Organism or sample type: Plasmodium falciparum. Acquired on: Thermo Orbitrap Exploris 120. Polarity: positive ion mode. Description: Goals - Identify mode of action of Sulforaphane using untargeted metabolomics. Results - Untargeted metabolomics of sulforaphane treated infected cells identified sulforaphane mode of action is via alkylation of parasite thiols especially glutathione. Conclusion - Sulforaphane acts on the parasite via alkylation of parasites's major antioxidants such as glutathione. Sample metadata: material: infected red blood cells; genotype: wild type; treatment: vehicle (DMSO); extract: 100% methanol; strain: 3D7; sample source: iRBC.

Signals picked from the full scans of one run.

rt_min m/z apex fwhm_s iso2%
18.13 636.402 3.6e6 7 -
18.13 658.516 3.5e6 5 -
18.15 453.845 1.5e7 27 -
18.16 679.512 7.8e8 23 9
18.16 75.502 3.7e7 19 -
18.16 75.613 1.5e7 20 -
18.16 627.433 5.4e6 22 -
18.18 453.343 1.5e9 20 4
18.18 227.175 2.1e8 37 1
18.18 470.370 9.7e7 20 3
18.18 401.265 6.1e7 23 2
18.18 696.538 2.9e7 21 11
18.18 202.078 8.1e6 24 -
18.19 679.481 4.1e6 15 -
18.21 453.327 8.3e6 14 -
18.24 475.326 4.2e6 31 -
18.29 144.982 6.4e6 12 -
18.36 701.494 1.1e7 15 9
18.42 233.915 2.2e7 19 -
18.42 235.913 2.0e7 19 -
18.42 324.846 8.5e6 13 42
18.42 322.848 6.4e6 13 -
18.42 146.980 5.3e6 18 -
18.47 144.982 1.2e7 30 -
18.47 237.911 4.8e6 19 -
18.70 235.913 5.4e6 13 -
18.82 228.179 7.2e6 41 -
19.08 144.982 4.6e6 14 -
19.77 75.502 3.2e6 6 -
19.95 75.502 3.3e6 7 -
20.20 75.502 3.3e6 6 -
20.24 228.179 6.8e6 62 -
20.65 75.502 3.6e6 14 -
20.82 75.502 3.3e6 4 -
